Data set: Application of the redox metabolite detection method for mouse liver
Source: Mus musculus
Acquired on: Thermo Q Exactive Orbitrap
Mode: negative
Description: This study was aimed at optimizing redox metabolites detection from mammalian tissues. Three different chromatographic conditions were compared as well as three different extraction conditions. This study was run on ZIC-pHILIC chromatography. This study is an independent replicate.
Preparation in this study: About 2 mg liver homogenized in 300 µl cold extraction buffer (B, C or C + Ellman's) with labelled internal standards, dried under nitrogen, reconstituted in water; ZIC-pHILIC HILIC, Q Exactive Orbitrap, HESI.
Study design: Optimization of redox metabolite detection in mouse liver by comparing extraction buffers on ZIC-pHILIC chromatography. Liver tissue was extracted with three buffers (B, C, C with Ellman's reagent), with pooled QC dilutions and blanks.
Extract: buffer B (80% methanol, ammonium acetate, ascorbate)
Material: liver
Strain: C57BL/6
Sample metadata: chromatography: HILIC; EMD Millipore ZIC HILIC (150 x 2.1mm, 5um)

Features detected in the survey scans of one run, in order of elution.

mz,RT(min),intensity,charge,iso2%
105.056,2.58,2.3e4,-,-
108.046,2.58,2.3e4,-,-
277.129,2.60,3.4e4,-,-
171.012,2.61,6.1e4,-,-
227.140,2.61,4.2e4,-,-
235.091,2.61,2.6e4,-,-
132.046,2.61,2.5e4,-,-
213.004,2.61,2.3e4,-,-
258.062,2.63,4.6e4,-,-
236.105,2.63,2.8e4,-,-
221.182,2.63,2.5e4,-,-
252.043,2.63,2.5e4,-,-
232.925,2.66,6.1e4,-,-
117.929,2.66,5.3e4,-,-
152.983,2.66,2.8e4,-,-
97.030,2.66,2.4e4,-,-
179.056,2.66,2.4e4,-,-
261.025,2.68,3.8e4,-,-
275.041,2.68,1.3e5,1,-
192.067,2.68,1.1e5,-,-
149.001,2.68,6.7e4,-,-
165.056,2.68,4.4e4,-,-
238.036,2.68,3.4e4,-,-
123.056,2.68,3.1e4,-,-
103.040,2.68,2.8e4,-,-
251.096,2.68,2.5e4,-,-
238.064,2.68,2.4e4,-,-
162.093,2.68,2.3e4,-,-
211.134,2.68,2.2e4,-,-
245.030,2.71,1.0e5,-,-
229.035,2.71,3.9e4,-,-
159.030,2.71,3.8e4,-,-
175.025,2.71,3.7e4,-,-
143.916,2.71,3.1e4,-,-
226.036,2.71,3.0e4,-,-
125.900,2.71,2.9e4,-,-
341.196,2.71,2.5e4,-,-
123.009,2.71,2.5e4,-,-
221.155,2.71,2.2e4,-,-
220.065,2.73,3.5e4,-,-
199.098,2.73,3.3e4,-,-
159.066,2.73,3.1e4,-,-
253.051,2.73,2.3e4,-,-
323.062,2.76,3.1e4,-,-
699.499,2.76,2.8e4,-,-
170.046,2.76,2.4e4,-,-
154.015,2.76,2.3e4,-,-
125.097,2.76,2.2e4,-,-
253.145,2.78,2.8e4,-,-
141.056,2.78,2.4e4,-,-
235.134,2.78,2.4e4,-,-
740.525,2.78,2.3e4,-,-
130.051,2.78,2.3e4,-,-
182.989,2.78,2.3e4,-,-
213.015,2.78,2.3e4,-,-
86.000,2.78,2.2e4,-,-
214.036,2.81,5.5e4,-,-
305.051,2.81,4.0e4,-,-
93.019,2.81,3.3e4,-,-
215.140,2.81,3.1e4,-,-
161.072,2.81,2.2e4,-,-
173.082,2.83,3.2e4,-,-
92.025,2.83,3.1e4,-,-
269.030,2.83,2.9e4,-,-
166.023,2.83,2.7e4,-,-
109.029,2.83,2.3e4,-,-
132.930,2.83,2.3e4,-,-
125.036,2.86,4.9e4,-,-
431.112,2.86,4.0e4,-,-
83.014,2.86,3.1e4,-,-
297.098,2.88,4.8e4,-,-
296.617,2.88,1.8e5,2,-
205.035,2.88,1.1e5,-,-
98.001,2.88,3.7e4,-,-
425.103,2.88,2.9e4,-,-
141.019,2.88,2.9e4,-,-
186.041,2.88,2.8e4,-,-
96.009,2.88,2.6e4,-,-
292.192,2.88,2.2e4,-,-
188.093,2.91,1.8e5,-,-
156.067,2.91,9.7e4,-,-
194.049,2.91,3.3e4,-,-
291.036,2.91,3.1e4,-,-
125.061,2.91,2.8e4,-,-
246.992,2.91,2.7e4,-,-
157.051,2.91,2.2e4,-,-
233.030,2.93,8.5e4,-,-
114.020,2.93,4.9e4,-,-
420.084,2.93,4.3e4,-,-
191.108,2.93,2.5e4,-,-
190.036,2.96,3.3e4,-,-
293.151,2.96,3.1e4,-,-
191.058,2.96,2.6e4,-,-
181.087,2.96,2.4e4,-,-
228.010,2.98,1.3e5,-,-
172.025,2.98,3.4e4,-,-
112.040,2.98,3.2e4,-,-
885.555,2.98,2.5e4,-,-
213.143,2.98,2.3e4,-,-
277.057,3.00,2.3e4,-,-
273.025,3.01,4.1e4,-,-
144.030,3.01,3.9e4,-,-
417.119,3.01,3.9e4,-,-
125.024,3.01,3.7e4,-,-
232.925,3.01,3.5e4,-,-
193.035,3.01,3.5e4,-,-
201.113,3.01,3.4e4,-,-
320.143,3.01,2.4e4,-,-
86.000,3.01,2.3e4,-,-
245.093,3.03,6.2e4,-,-
297.073,3.03,3.1e4,-,-
228.511,3.03,3.0e4,-,-
223.134,3.03,2.7e4,-,-
109.041,3.03,2.5e4,-,-
125.061,3.03,2.4e4,-,-
153.092,3.06,3.0e4,-,-
83.014,3.06,2.7e4,-,-
275.104,3.06,2.4e4,-,-
319.140,3.08,9.3e4,-,-
141.056,3.08,2.3e4,-,-
122.033,3.11,4.1e4,-,-
180.989,3.11,3.5e4,-,-
125.900,3.11,3.2e4,-,-
127.040,3.11,3.2e4,-,-
125.036,3.11,2.7e4,-,-
251.165,3.11,2.3e4,-,-
114.936,3.13,8.7e4,-,-
158.010,3.16,1.1e5,-,-
269.080,3.16,8.1e4,-,-
381.229,3.16,4.7e4,-,-
211.134,3.16,2.6e4,-,-
259.046,3.18,1.1e5,1,-
199.134,3.18,2.8e4,-,-
96.970,3.18,2.2e4,-,-
283.057,3.21,3.7e4,-,-
132.868,3.21,3.4e4,-,-
124.988,3.21,2.8e4,-,-
299.042,3.21,2.8e4,-,-
146.028,3.21,2.7e4,-,-
154.015,3.21,2.4e4,-,-
159.030,3.21,2.2e4,-,-
228.013,3.23,7.5e4,-,-
201.125,3.23,6.9e4,-,-
396.086,3.23,5.7e4,-,-
130.999,3.23,3.0e4,-,-
186.114,3.23,2.9e4,-,-
317.052,3.23,2.6e4,-,-
231.135,3.26,5.9e4,-,-
260.150,3.26,4.7e4,-,-
206.031,3.26,4.4e4,-,-
74.025,3.26,4.1e4,-,-
261.025,3.26,3.9e4,-,-
405.197,3.26,3.8e4,-,-
265.119,3.26,2.6e4,-,-
99.009,3.28,1.3e5,-,-
208.046,3.28,1.2e5,-,-
213.012,3.28,4.4e4,-,-
143.035,3.28,4.3e4,-,-
243.115,3.28,3.6e4,-,-
306.077,3.28,2.6e4,-,-
188.002,3.28,2.6e4,-,-
132.929,3.28,2.3e4,-,-
187.061,3.31,2.8e4,-,-
136.974,3.31,2.5e4,-,-
176.039,3.33,9.2e4,-,-
124.991,3.33,6.7e4,-,-
191.020,3.33,5.2e4,-,-
232.925,3.33,5.0e4,-,-
119.035,3.33,4.1e4,-,-
272.883,3.33,4.1e4,-,-
255.032,3.33,3.9e4,-,-
113.061,3.33,3.8e4,-,-
195.906,3.33,3.4e4,-,-
91.040,3.33,3.2e4,-,-
109.041,3.33,3.1e4,-,-
134.895,3.33,2.7e4,-,-
125.024,3.33,2.6e4,-,-
130.087,3.33,2.5e4,-,-
404.193,3.36,1.7e5,-,-
313.057,3.36,5.2e4,-,-
107.934,3.36,3.8e4,-,-
231.078,3.36,3.0e4,-,-
204.034,3.36,2.8e4,-,-
92.025,3.36,2.6e4,-,-
225.150,3.36,2.2e4,-,-
151.051,3.38,1.2e5,-,-
135.051,3.38,7.0e4,-,-
111.045,3.38,3.8e4,-,-
151.077,3.38,3.4e4,-,-
211.134,3.38,3.1e4,-,-
412.081,3.38,2.9e4,-,-
72.993,3.38,2.5e4,-,-
94.984,3.38,2.2e4,-,-
270.061,3.40,3.3e4,-,-
373.042,3.41,3.6e4,-,-
220.046,3.41,2.7e4,-,-
763.566,3.41,2.6e4,-,-
203.020,3.43,1.7e5,-,-
212.020,3.43,9.4e4,-,-
193.035,3.43,8.4e4,-,-
425.103,3.43,5.2e4,-,-
125.061,3.43,2.3e4,-,-
316.068,3.43,2.2e4,-,-
188.020,3.46,6.6e4,-,-
199.997,3.46,5.2e4,-,-
139.077,3.46,4.0e4,-,-
140.035,3.46,2.7e4,-,-
166.023,3.46,2.6e4,-,-
271.046,3.46,2.4e4,-,-
142.051,3.48,1.3e5,-,-
114.936,3.48,9.6e4,-,-
251.104,3.48,4.2e4,-,-
191.108,3.48,2.9e4,-,-
137.036,3.51,9.7e4,-,-
113.036,3.51,6.5e4,-,-
138.056,3.51,3.5e4,-,-
212.075,3.51,2.4e4,-,-
116.035,3.51,2.3e4,-,-
105.936,3.53,7.7e4,-,-
284.934,3.53,5.7e4,-,-
149.010,3.53,3.1e4,-,-
161.009,3.56,1.2e5,-,-
145.014,3.56,4.7e4,-,-
229.058,3.56,4.4e4,-,-
220.147,3.56,4.3e4,-,-
169.000,3.56,2.7e4,-,-
197.155,3.56,2.4e4,-,-
411.124,3.58,4.8e4,-,-
304.097,3.58,2.2e4,-,-
114.936,3.58,9.6e4,-,-
311.296,3.58,3.7e4,-,-
158.082,3.58,2.2e4,-,-
341.196,3.58,2.2e4,-,-
335.135,3.61,1.2e5,1,-
184.997,3.61,6.4e4,-,-
123.056,3.61,5.0e4,-,-
159.066,3.61,3.3e4,-,-
159.103,3.61,3.2e4,-,-
188.017,3.61,3.1e4,-,-
154.015,3.61,3.0e4,-,-
182.989,3.61,2.9e4,-,-
105.056,3.61,2.8e4,-,-
246.984,3.61,2.5e4,-,-
182.046,3.61,2.3e4,-,-
159.030,3.61,2.3e4,-,-
213.016,3.61,2.3e4,-,-
211.134,3.61,2.3e4,-,-
185.000,3.63,1.4e5,-,-
393.008,3.63,8.9e4,-,-
220.936,3.63,3.6e4,-,-
179.056,3.63,2.3e4,-,-
96.993,3.66,4.0e4,-,-
157.051,3.66,3.1e4,-,-
213.143,3.66,2.4e4,-,-
178.996,3.66,2.4e4,-,-
184.981,3.66,2.3e4,-,-
185.034,3.66,2.2e4,-,-
116.934,3.69,5.5e4,-,-
269.987,3.69,4.3e4,-,-
96.985,3.69,3.9e4,-,-
155.072,3.69,3.4e4,-,-
94.993,3.69,2.9e4,-,-
445.603,3.69,2.9e4,2,-
268.236,3.69,2.4e4,-,-
147.066,3.69,2.2e4,-,-
233.191,3.69,2.2e4,-,-
136.040,3.71,4.9e4,-,-
130.931,3.71,4.6e4,-,-
185.024,3.71,3.6e4,-,-
252.088,3.71,3.1e4,-,-
298.047,3.71,2.8e4,-,-
184.942,3.71,2.2e4,-,-
255.089,3.74,9.9e4,1,-
204.067,3.74,7.4e4,-,-
185.021,3.74,4.7e4,-,-
125.996,3.74,3.7e4,-,-
173.082,3.74,3.1e4,-,-
199.134,3.74,2.3e4,-,-
242.176,3.74,2.2e4,-,-
192.103,3.74,2.2e4,-,-
165.997,3.74,2.2e4,-,-
125.900,3.76,3.3e4,-,-
251.096,3.76,2.3e4,-,-
111.056,3.76,2.2e4,-,-
127.004,3.79,8.6e4,-,-
728.156,3.79,6.1e4,-,-
297.280,3.79,2.6e4,-,-
232.925,3.81,4.6e4,-,-
194.940,3.81,3.0e4,-,-
220.046,3.84,4.9e4,-,-
182.989,3.84,2.5e4,-,-
92.025,3.84,2.4e4,-,-
364.074,3.86,3.4e4,-,-
221.182,3.86,2.8e4,-,-
83.014,3.86,2.5e4,-,-
236.079,3.86,2.2e4,-,-
230.140,3.86,2.2e4,-,-
273.025,3.88,2.3e4,-,-
222.077,3.89,5.2e4,-,-
144.030,3.89,5.0e4,-,-
200.020,3.89,3.9e4,-,-
394.966,3.89,3.2e4,-,-
211.134,3.89,2.7e4,-,-
133.066,3.89,2.6e4,-,-
213.150,3.89,2.5e4,-,-
766.544,3.89,2.4e4,-,-
179.056,3.89,2.4e4,-,-
162.023,3.89,2.3e4,-,-
143.916,3.89,2.3e4,-,-
253.145,3.89,2.2e4,-,-
236.979,3.89,2.2e4,-,-
275.169,3.89,2.2e4,-,-
267.145,3.91,2.3e4,-,-
87.009,3.91,1.8e5,-,-
125.900,3.91,3.2e4,-,-
170.082,3.91,2.9e4,-,-
762.513,3.91,2.7e4,-,-
116.035,3.91,2.5e4,-,-
342.567,3.94,6.1e4,-,-
107.050,3.94,3.8e4,-,-
462.192,3.94,2.8e4,-,-
260.929,3.94,2.4e4,-,-
331.031,3.94,2.3e4,-,-
96.977,3.96,1.0e5,-,-
363.573,3.96,8.3e4,-,-
100.040,3.96,4.3e4,-,-
160.025,3.96,3.9e4,-,-
184.968,3.96,3.5e4,-,-
255.032,3.96,3.4e4,-,-
138.942,3.96,2.9e4,-,-
117.929,3.96,2.9e4,-,-
96.009,3.96,2.8e4,-,-
156.030,3.99,1.2e5,-,-
113.061,3.99,4.2e4,-,-
166.041,3.99,3.7e4,-,-
142.998,3.99,2.9e4,-,-
174.077,3.99,2.9e4,-,-
325.108,3.99,2.8e4,-,-
208.029,3.99,2.8e4,-,-
144.976,3.99,2.4e4,-,-
157.014,4.01,7.7e4,-,-
160.062,4.01,7.4e4,-,-
104.043,4.01,6.3e4,-,-
76.012,4.01,4.0e4,-,-
164.981,4.01,2.5e4,-,-
217.119,4.04,8.9e4,-,-
130.999,4.04,3.8e4,-,-
148.907,4.04,2.3e4,-,-
111.020,4.06,9.8e4,-,-
187.109,4.06,7.6e4,-,-
146.908,4.06,4.4e4,-,-
187.098,4.06,4.2e4,-,-
131.071,4.09,7.3e4,-,-
258.146,4.09,5.1e4,-,-
166.023,4.09,3.1e4,-,-
234.158,4.09,2.6e4,-,-
125.024,4.09,2.4e4,-,-
251.096,4.09,2.3e4,-,-
194.906,4.11,1.7e5,-,-
159.066,4.11,4.2e4,-,-
86.000,4.11,3.0e4,-,-
142.999,4.11,2.9e4,-,-
159.030,4.11,2.6e4,-,-
132.929,4.11,2.4e4,-,-
288.072,4.13,2.2e4,-,-
93.019,4.14,3.0e4,-,-
243.099,4.14,2.8e4,-,-
292.192,4.14,2.4e4,-,-
187.061,4.14,2.2e4,-,-
114.936,4.16,8.7e4,-,-
159.103,4.16,2.8e4,-,-
272.883,4.16,2.7e4,-,-
125.900,4.16,2.7e4,-,-
194.940,4.16,2.6e4,-,-
132.013,4.19,1.4e5,-,-
72.993,4.19,1.2e5,-,-
249.063,4.21,9.6e4,-,-
133.014,4.21,7.0e4,-,-
110.976,4.21,4.7e4,-,-
244.985,4.21,3.7e4,-,-
116.080,4.21,3.6e4,-,-
213.015,4.21,2.6e4,-,-
179.056,4.21,2.2e4,-,-
94.983,4.21,2.2e4,-,-
215.104,4.24,1.1e5,-,-
207.012,4.24,5.2e4,-,-
337.206,4.24,3.6e4,-,-
321.211,4.24,3.4e4,-,-
158.046,4.24,3.3e4,-,-
422.094,4.24,2.6e4,-,-
157.051,4.24,2.3e4,-,-
126.020,4.26,4.5e4,-,-
454.318,4.26,3.6e4,-,-
96.977,4.29,1.3e5,-,-
240.085,4.29,3.2e4,-,-
201.113,4.29,2.6e4,-,-
80.012,4.29,2.3e4,-,-
162.093,4.29,2.2e4,-,-
71.014,4.31,9.6e4,-,-
190.036,4.31,6.2e4,-,-
